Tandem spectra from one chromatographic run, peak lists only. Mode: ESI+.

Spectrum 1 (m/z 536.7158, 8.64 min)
81.0291 9
87.0417 5
99.0792 6
108.0857 8
115.0737 5
120.0885 6
175.1365 6
176.1344 7
186.1227 8
203.1311 7
233.1688 9
234.9800 5
245.1659 9
257.1146 6
273.1965 6
281.2994 11
282.2793 100
283.2848 23
291.2207 20
299.3048 41
305.0400 7
330.1268 7
372.1034 7
374.0939 5
419.2260 6
475.2804 6
533.3785 8
533.4965 7

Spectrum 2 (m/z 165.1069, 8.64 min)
83.0617 5
106.0631 7
124.0493 6
124.0888 100
125.0682 15
136.0862 5
147.1183 5
148.0803 10
165.1033 11

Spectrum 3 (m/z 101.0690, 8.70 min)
100.0531 5
100.0779 20
101.0701 100

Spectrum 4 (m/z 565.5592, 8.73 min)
76.0737 8
117.0905 10
125.0977 9
137.0951 8
186.1224 9
244.1108 11
244.1636 7
252.2746 7
280.2619 8
281.2952 24
282.2793 51
283.2765 20
299.3070 31
309.2992 8
310.3107 94
311.3121 28
312.3190 7
315.2874 9
327.3358 29
393.1614 12
505.2853 8
508.2957 11
562.4860 11
563.2160 7
563.3347 19
563.3964 19
563.5591 8
565.5665 100

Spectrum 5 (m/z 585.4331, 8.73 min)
81.0688 25
180.9752 30
190.9527 25
215.0788 15
221.7632 23
222.1331 16
233.1712 17
258.0041 15
274.9274 17
280.2980 15
283.2512 19
310.0160 19
311.2885 19
327.2028 20
330.3374 25
330.9641 19
336.9454 15
371.9745 19
393.9799 17
414.9331 22
455.9901 21
487.3300 16
558.0206 100
559.0540 20
582.3607 37
582.8731 45
583.3569 39
585.4351 96

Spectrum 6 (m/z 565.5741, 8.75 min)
77.0602 7
116.0761 10
130.0600 8
157.1277 9
222.1240 9
244.1622 9
244.8420 9
247.8314 12
280.2767 10
281.2894 21
282.2770 83
283.2850 16
299.3034 25
309.3280 12
310.3106 51
311.3157 15
323.2251 10
325.2046 7
328.3445 9
371.2514 10
531.4631 8
562.3196 25
562.5467 7
563.3030 12
563.3548 9
563.3863 18
563.5499 8
565.5674 100

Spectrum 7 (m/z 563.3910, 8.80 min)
109.1025 17
117.0896 73
119.0639 26
175.1277 17
177.0531 14
179.1445 27
196.0315 15
232.1492 14
281.3024 24
282.2310 17
282.2802 100
283.2893 42
299.3097 36
300.3226 16
309.3269 48
310.3088 79
310.3769 14
313.1941 14
321.1917 14
327.3271 23
328.3520 20
447.2948 15
545.8580 21
560.3920 37
560.5146 20
561.3201 45
561.3977 28
561.5282 28

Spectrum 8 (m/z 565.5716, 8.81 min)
83.0225 10
83.1174 10
87.0464 8
115.0728 8
117.0916 19
176.1405 8
190.8959 12
203.1257 8
244.1681 14
247.8339 15
271.1507 8
273.1859 21
281.2972 22
282.2787 100
283.2845 45
284.2852 13
299.3019 30
300.3005 11
309.3224 23
310.2767 9
310.3080 41
311.3177 17
327.3387 10
328.3501 9
353.7871 9
400.2572 8
563.3729 29
565.5634 94

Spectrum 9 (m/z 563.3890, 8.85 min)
84.0459 29
85.0502 10
87.0417 11
101.0919 12
175.1295 11
186.1258 11
206.1411 9
208.9772 12
233.1767 10
269.0754 10
281.2960 14
282.2798 56
283.2806 21
299.3066 20
309.3297 23
310.3091 100
311.3136 16
325.3227 12
327.3330 33
371.2374 10
462.3856 10
512.2805 11
516.3253 15
560.1509 11
560.3552 9
560.3901 10
561.3301 74
561.4044 11

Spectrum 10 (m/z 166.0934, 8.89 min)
84.0460 5
108.0440 3
123.0794 6
124.0871 100
125.0687 7
125.0890 16
126.0930 3
138.0722 5
138.1039 5
148.0858 7
149.1117 5
166.0969 95

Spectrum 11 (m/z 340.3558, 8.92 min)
83.0840 13
95.0857 19
98.1040 15
108.0824 12
109.1030 18
114.0913 10
137.1292 14
151.0099 9
153.1269 19
163.1448 12
169.0848 21
171.0788 12
191.1848 19
203.1089 12
211.1318 13
218.1358 20
254.1380 14
263.0970 13
270.2833 11
277.1824 11
304.3077 9
321.3155 20
338.1948 14
338.3487 100

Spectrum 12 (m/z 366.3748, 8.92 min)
83.0868 9
87.0427 6
97.1003 14
111.0816 7
111.1188 9
113.0992 12
121.1017 12
125.0981 7
128.1109 10
149.0914 6
166.0994 11
170.0285 7
174.0871 7
184.1712 6
212.1973 12
213.2060 8
214.1262 9
226.2144 8
237.1075 7
238.2349 8
254.0709 8
308.1468 7
331.3200 9
349.3129 12
349.3409 15
350.3460 14
364.2551 9
366.3762 100

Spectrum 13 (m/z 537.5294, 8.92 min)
87.0421 4
112.0453 4
166.1267 5
169.0256 4
198.1794 5
203.1190 5
242.2936 6
248.9850 7
253.0397 4
281.2943 6
282.2800 100
283.0350 6
283.2805 13
284.8080 5
292.2321 6
299.3073 19
300.3061 9
310.3039 9
355.0728 5
356.0761 5
362.1049 9
363.1706 4
365.1627 6
370.9128 4
371.0991 7
422.3918 5
478.2730 4
534.4146 5

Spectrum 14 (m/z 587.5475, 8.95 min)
87.0423 14
99.0826 9
105.0544 6
175.1352 11
185.9559 7
186.1241 11
202.1179 7
227.9896 8
244.9291 13
267.9375 7
289.9373 7
311.2920 7
317.2559 9
336.9543 9
382.1944 7
437.1836 9
456.0013 8
475.1809 8
475.9970 10
476.2022 11
487.8265 8
558.0150 33
559.0162 17
574.3763 9
584.5883 9
584.7118 10
585.4008 14
587.5517 100

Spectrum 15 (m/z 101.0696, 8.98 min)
83.0672 7
84.0457 9
101.0699 100

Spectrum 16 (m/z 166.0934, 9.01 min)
83.0600 3
84.0624 4
85.0378 3
93.0703 2
107.0590 3
124.0861 90
125.0695 7
148.0935 5
149.0698 5
164.0869 3
166.0973 100

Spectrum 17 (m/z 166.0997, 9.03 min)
83.0559 3
84.0417 3
98.0945 3
124.0873 79
125.0888 21
135.0587 4
147.0788 2
148.0906 6
150.0676 2
166.0967 100

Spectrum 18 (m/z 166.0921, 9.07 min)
83.0613 12
84.0429 7
122.9826 4
124.0471 7
124.0862 100
125.0830 17
148.0888 11
149.0934 4
150.1269 3

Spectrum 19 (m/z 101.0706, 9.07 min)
100.0764 35
100.1105 8
100.9535 4
101.0708 100
101.1092 8
101.1395 4

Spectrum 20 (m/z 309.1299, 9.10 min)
82.9440 6
146.1060 4
173.1272 6
270.3069 6
273.8788 7
294.0294 5
309.1313 100

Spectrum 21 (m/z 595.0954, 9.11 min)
81.0323 11
115.0764 14
117.0883 27
159.1427 8
175.1299 12
186.1263 9
207.0526 10
216.1476 6
233.1708 6
244.1737 7
282.2822 13
309.2683 8
309.3010 7
309.3302 12
310.3104 100
311.3124 34
317.8929 9
327.3329 27
341.3050 6
427.7471 7
433.3134 9
434.2293 9
448.2034 6
469.3281 6
559.4680 8
575.5883 6
592.3591 7
593.5490 11

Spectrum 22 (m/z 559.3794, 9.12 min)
87.0433 12
117.0877 7
127.0654 5
140.0631 6
145.0835 5
158.9636 6
190.9029 14
213.1900 6
226.2141 5
246.8397 6
253.1380 5
266.2810 5
279.2293 6
282.2801 18
302.8206 5
306.2779 5
310.3624 8
391.2278 6
431.6894 7
555.8712 5
556.3593 8
556.4087 5
556.4435 9
556.5424 5
557.3488 5
557.5851 6
557.8734 5
559.3832 100

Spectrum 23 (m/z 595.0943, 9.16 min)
99.0802 19
115.0714 9
117.0909 62
118.0940 9
124.0891 9
157.1250 12
159.1427 12
175.1314 39
176.1322 9
186.1278 16
190.8956 9
191.1286 9
212.2356 9
215.1404 9
219.8571 10
229.1396 12
234.1825 9
260.8611 14
279.2009 12
302.8397 9
309.3297 27
310.1685 9
310.3139 100
311.3173 23
327.3363 26
328.3392 11
338.3322 15
355.0659 12

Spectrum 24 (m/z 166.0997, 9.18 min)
83.0595 2
84.0417 2
84.0841 3
107.0910 2
121.0787 1
121.8884 2
123.0734 2
124.0872 62
125.0756 5
125.0900 6
126.0744 2
141.9661 2
148.0852 11
149.0852 2
150.0773 2
150.0935 1
166.0975 100

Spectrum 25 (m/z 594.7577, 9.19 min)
87.0430 7
101.0686 18
117.0896 45
157.1030 14
175.1275 11
179.0089 9
182.1118 7
186.1245 10
204.1546 7
233.1698 15
244.1680 18
273.1836 16
284.8262 7
291.2302 8
300.7271 8
309.3235 19
310.3100 100
311.3170 35
316.2117 8
327.3397 16
331.2071 15
332.7294 9
402.7281 7
426.8805 7
429.2782 7
447.3077 7
449.9569 8
592.4292 9

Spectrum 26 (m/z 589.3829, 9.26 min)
81.0315 3
87.0433 4
108.0831 2
115.0728 2
117.0895 5
140.9556 3
175.1329 10
182.8421 2
197.0747 3
233.1767 4
254.0408 2
296.1909 2
310.3117 20
327.3349 3
337.2442 2
357.1924 3
367.0601 3
379.2408 2
384.7301 3
436.4087 3
489.4235 3
503.3058 2
567.3660 3
586.0413 5
586.5266 3
587.4011 7
587.5482 100
589.3815 12

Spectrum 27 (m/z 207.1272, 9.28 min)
83.0619 5
124.0870 11
125.0660 6
148.0878 33
149.0876 6
150.0680 14
151.0704 4
165.1137 30
166.0986 27
179.1228 8
188.0812 4
205.1266 5
207.1243 100

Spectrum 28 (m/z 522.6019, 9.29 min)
80.9437 3
147.0634 4
168.9216 6
170.9195 3
189.0855 4
190.9034 30
191.9018 5
196.2102 3
206.1383 3
208.9134 3
240.2743 4
248.0583 3
254.2865 4
261.1768 3
270.3065 4
284.2929 4
284.7859 5
290.9414 3
298.9815 3
311.1656 3
312.2121 3
465.2431 3
474.3347 4
509.8308 3
519.2184 3
519.9191 3
520.5895 10
522.5983 100

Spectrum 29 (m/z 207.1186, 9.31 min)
83.0590 28
120.9657 10
123.0469 13
124.0803 19
125.0813 16
134.0608 13
148.0870 67
149.0712 13
150.0624 15
150.0935 16
165.0884 15
165.1122 100
166.0969 78
171.0819 13
189.0642 13

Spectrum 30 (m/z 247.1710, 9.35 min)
80.9479 5
124.0644 6
124.0870 100
125.0892 11
126.0976 6
127.1553 3
148.0977 6
150.1033 3
153.0506 6
187.0746 3
189.1105 5
192.1400 3
203.0966 3
206.1481 3
207.1376 9
222.8638 5
247.1680 14

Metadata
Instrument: maXis
Study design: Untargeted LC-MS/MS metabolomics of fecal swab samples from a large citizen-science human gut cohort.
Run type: blank
Project: AmericanGut3K dataset
Keywords: Fecal
